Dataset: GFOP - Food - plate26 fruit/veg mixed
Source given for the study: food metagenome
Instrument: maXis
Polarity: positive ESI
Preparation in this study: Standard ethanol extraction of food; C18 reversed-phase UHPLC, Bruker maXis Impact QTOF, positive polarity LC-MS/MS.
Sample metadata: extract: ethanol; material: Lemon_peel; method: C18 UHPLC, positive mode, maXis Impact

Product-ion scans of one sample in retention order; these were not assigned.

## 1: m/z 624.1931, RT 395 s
254.0181,"9";
255.0231,"2";
272.0272,"1";
323.0890,"7";
324.0927,"1";
331.9532,"1";
393.9688,"2";
413.9790,"1";
415.9716,"1";
455.9861,"1";
475.9918,"2";
477.9887,"4";
540.0052,"10";
558.0187,"3";
622.0291,"100"

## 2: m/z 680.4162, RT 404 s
197.0468,"1";
314.2113,"2";
542.2678,"1";
594.3769,"2";
596.3251,"1";
611.3417,"1";
678.4005,"2";
680.4152,"100"

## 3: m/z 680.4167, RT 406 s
314.2120,"4";
436.3291,"1";
534.2953,"1";
542.2714,"1";
594.3774,"1";
596.3273,"1";
611.3396,"1";
678.4035,"5";
680.4166,"100"

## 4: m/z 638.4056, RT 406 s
135.1185,"1";
147.0430,"1";
202.1263,"1";
272.2033,"1";
486.2462,"1";
500.2593,"1";
554.3060,"1";
569.3416,"1";
636.3919,"9";
638.4050,"100"

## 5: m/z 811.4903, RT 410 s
128.0687,"4";
147.0446,"2";
218.1188,"4";
430.1817,"2";
594.3775,"4";
595.3849,"2";
606.3591,"3";
809.4752,"3";
811.4894,"100"

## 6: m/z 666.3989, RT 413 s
147.0409,"3";
197.0453,"6";
222.1844,"3";
300.1907,"3";
422.3106,"4";
664.3998,"5";
666.4000,"100"

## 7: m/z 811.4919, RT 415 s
128.0696,"4";
147.0425,"2";
218.1185,"4";
594.3804,"5";
811.4896,"100"

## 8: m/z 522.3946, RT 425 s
124.9965,"1";
147.0444,"3";
148.0447,"1";
184.0727,"29";
185.0799,"2";
218.1183,"1";
284.2030,"1";
298.2151,"1";
309.0750,"2";
312.2353,"1";
324.2325,"1";
326.2125,"1";
335.2553,"1";
336.2705,"1";
352.2605,"1";
353.2690,"1";
356.2250,"1";
357.2236,"1";
366.2753,"1";
367.2821,"1";
370.2384,"4";
371.2427,"1";
384.2540,"4";
394.3048,"2";
396.2849,"1";
424.2790,"1";
436.3192,"1";
436.3588,"5";
438.3019,"8";
438.3691,"1";
439.3021,"3";
440.3092,"1";
519.3920,"2";
520.3801,"3";
522.3939,"100"

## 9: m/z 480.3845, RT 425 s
81.0719,"2";
148.9956,"7";
284.1992,"2";
310.1782,"2";
315.2123,"1";
328.1852,"1";
335.2563,"5";
342.2415,"6";
354.2447,"2";
375.2477,"2";
382.2736,"2";
396.2894,"10";
397.2946,"3";
478.3661,"2";
480.3835,"100"

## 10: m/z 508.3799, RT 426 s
312.1950,"6";
356.2179,"5";
394.3115,"4";
424.2804,"10";
425.2900,"5";
459.1859,"4";
505.2285,"7";
506.4030,"7";
508.3786,"100"

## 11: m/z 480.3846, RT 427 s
94.0669,"5";
144.0795,"6";
148.9982,"10";
152.0704,"5";
188.0709,"22";
189.0777,"6";
220.2078,"11";
258.1119,"6";
281.1289,"8";
282.1306,"4";
290.2800,"7";
326.2210,"4";
328.2227,"4";
335.2592,"11";
342.2481,"8";
348.2948,"5";
366.2869,"4";
396.2864,"14";
477.3476,"10";
478.3669,"27";
480.3851,"100"

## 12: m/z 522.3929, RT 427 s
147.0453,"3";
184.0738,"6";
326.2133,"4";
436.3509,"4";
438.3038,"7";
438.3735,"3";
439.3098,"6";
520.3779,"16";
522.3946,"100"

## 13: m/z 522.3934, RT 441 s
332.2254,"3";
384.2537,"5";
437.3673,"3";
520.3821,"8";
522.3939,"100"

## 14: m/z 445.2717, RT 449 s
98.9847,"22";
119.0472,"8";
147.0445,"71";
148.0460,"11";
155.0082,"100";
183.0419,"45";
388.2977,"7"

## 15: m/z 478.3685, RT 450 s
155.0103,"8";
183.0386,"7";
258.1467,"14";
259.1515,"6";
312.1983,"17";
326.2104,"26";
327.2182,"19";
328.2276,"8";
337.2729,"16";
338.2801,"8";
344.1839,"8";
394.2755,"6";
478.3684,"100"

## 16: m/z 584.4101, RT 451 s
123.0449,"1";
147.0441,"1";
165.0534,"1";
214.1620,"1";
268.2071,"1";
282.2191,"2";
283.2259,"1";
294.2162,"1";
308.2392,"1";
336.2675,"2";
350.2839,"1";
352.3022,"2";
418.3492,"1";
420.3625,"14";
421.3662,"4";
422.3651,"1";
430.2333,"1";
432.2176,"1";
432.2547,"3";
433.2580,"1";
445.2581,"1";
446.2669,"1";
447.2791,"1";
472.2762,"1";
473.2954,"1";
498.3080,"1";
500.3152,"5";
501.3234,"1";
515.3281,"1";
558.0059,"1";
582.3950,"4";
584.4097,"100"

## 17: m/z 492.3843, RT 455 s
216.1749,"5";
268.2048,"5";
294.2257,"4";
300.1924,"3";
308.2414,"7";
310.2516,"9";
340.2250,"10";
341.2355,"4";
353.2613,"5";
354.2426,"32";
355.2516,"12";
356.2513,"3";
378.3161,"31";
379.3186,"10";
380.2634,"4";
422.3001,"3";
423.3161,"8";
424.3232,"4";
490.3692,"5";
490.4064,"3";
492.3828,"100"

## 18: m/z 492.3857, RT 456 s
119.0499,"5";
186.1227,"6";
216.1743,"8";
240.1754,"8";
286.1817,"9";
300.1957,"4";
310.2466,"5";
340.2266,"14";
353.2617,"4";
354.2453,"40";
355.2503,"7";
356.2496,"6";
378.3173,"43";
379.3179,"8";
407.3077,"9";
408.2908,"4";
410.3062,"4";
424.3225,"5";
490.3767,"9";
492.3843,"100"

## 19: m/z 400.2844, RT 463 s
91.0546,"6";
95.0486,"3";
119.0487,"29";
120.0505,"3";
121.0638,"7";
137.0592,"100";
138.0646,"6";
147.0800,"21";
165.0904,"55";
166.0925,"7";
168.1359,"2"

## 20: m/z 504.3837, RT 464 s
180.1004,"4";
245.1371,"3";
265.1941,"3";
298.1794,"5";
314.2126,"18";
315.2154,"3";
338.2141,"15";
339.2185,"4";
352.2258,"16";
353.2345,"23";
354.2406,"22";
355.2519,"4";
366.2405,"6";
367.2461,"4";
368.2563,"11";
369.2629,"5";
418.3448,"5";
419.3494,"5";
420.2914,"6";
422.3060,"3";
436.3201,"5";
437.3231,"5";
504.3838,"100"

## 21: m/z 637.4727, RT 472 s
147.0432,"5";
218.1167,"9";
219.1183,"1";
282.2206,"1";
336.2711,"1";
418.3467,"1";
420.3629,"12";
421.3662,"5";
422.3654,"1";
485.3167,"1";
499.3293,"1";
553.3793,"2";
554.3788,"1";
635.4576,"3";
637.4730,"100"

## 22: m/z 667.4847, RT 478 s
177.0518,"6";
248.1272,"10";
327.2300,"7";
420.3611,"10";
665.4628,"8";
667.4845,"100"

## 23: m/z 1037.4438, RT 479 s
203.0335,"1";
224.0078,"4";
225.0150,"9";
226.0184,"1";
323.0218,"1";
332.0259,"14";
333.0284,"1";
341.0303,"2";
361.1413,"100";
362.1447,"23";
363.1470,"3";
379.1515,"8";
380.1551,"2";
424.0346,"2";
492.0962,"1";
560.1599,"1";
628.2226,"1";
628.7234,"1";
696.2846,"1";
696.7864,"1";
699.2925,"1"

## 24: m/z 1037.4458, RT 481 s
224.0072,"8";
225.0149,"15";
226.0195,"2";
243.0249,"1";
332.0263,"3";
361.1409,"100";
362.1439,"21";
363.1451,"3";
379.1512,"8";
380.1557,"2"

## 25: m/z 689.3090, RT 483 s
81.0687,"5";
192.0414,"5";
193.0485,"15";
195.0685,"13";
197.0636,"6";
215.0312,"7";
224.0076,"8";
225.0138,"19";
242.0252,"3";
351.1563,"100";
352.1591,"17";
361.1389,"35";
362.1430,"10";
363.1405,"5";
363.2896,"9";
369.1685,"8";
386.1010,"6";
686.5286,"3"

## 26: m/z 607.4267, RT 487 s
144.0807,"2";
146.0598,"6";
188.0700,"12";
189.0723,"2";
282.2210,"2";
336.2688,"4";
337.2702,"1";
350.2870,"1";
351.2917,"1";
352.3012,"1";
418.3481,"3";
420.3628,"100";
421.3663,"34";
422.3692,"5";
478.3662,"2";
607.4265,"67"

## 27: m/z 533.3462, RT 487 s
109.0278,"5";
109.1027,"5";
119.0487,"100";
120.0527,"11";
127.0378,"7";
137.0590,"27";
145.0487,"4";
145.1010,"7";
157.0991,"4";
159.0810,"7";
159.1149,"6";
169.0975,"4";
171.1142,"6";
173.0944,"12";
185.0964,"4";
185.1331,"5";
187.1111,"37";
188.1121,"6";
205.1237,"5";
225.1640,"6";
227.1460,"4";
237.1649,"4";
243.1737,"18";
263.0919,"25";
264.0939,"4";
281.1014,"24";
282.1081,"5";
311.2380,"12";
312.2416,"4";
380.2584,"6";
394.2751,"4";
404.3323,"4";
473.2904,"5";
518.3983,"8";
530.3960,"6";
531.3900,"5"

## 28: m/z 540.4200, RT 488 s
121.0647,"5";
268.2045,"2";
282.2191,"2";
283.2249,"1";
308.2335,"1";
336.2701,"2";
352.2958,"3";
353.3049,"1";
374.2179,"1";
388.2607,"2";
389.2701,"1";
402.2769,"3";
403.2793,"1";
420.2975,"1";
420.3622,"14";
421.3653,"5";
422.3832,"1";
428.2919,"1";
443.3119,"1";
456.3242,"5";
457.3238,"2";
471.3478,"1";
538.4229,"7";
540.4203,"100"

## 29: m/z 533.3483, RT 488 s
69.0712,"2";
109.0270,"3";
109.1026,"2";
119.0487,"100";
120.0528,"10";
127.0371,"5";
137.0587,"26";
138.0623,"4";
143.0863,"2";
145.0478,"2";
145.0972,"2";
157.1015,"5";
159.0797,"6";
159.1142,"3";
161.0967,"2";
169.1020,"2";
171.1182,"2";
173.0956,"10";
174.1023,"2";
185.1317,"6";
187.1110,"26";
188.1146,"4";
189.1241,"2";
199.1129,"3";
213.1637,"2";
225.1657,"3";
227.1764,"2";
229.1577,"2";
243.1742,"12";
263.0906,"20";
264.0976,"4";
281.1010,"27";
282.1031,"3";
311.2348,"6";
473.2861,"2";
530.3958,"3"

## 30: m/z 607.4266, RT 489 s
144.0797,"2";
146.0598,"5";
188.0697,"11";
189.0727,"3";
282.2207,"2";
336.2700,"3";
351.2917,"2";
352.2964,"1";
420.3630,"100";
421.3668,"34";
422.3701,"4";
478.3682,"3";
479.3733,"1";
519.2372,"2";
547.2332,"2";
579.2584,"3";
580.2703,"1";
605.4163,"1";
607.4262,"65"
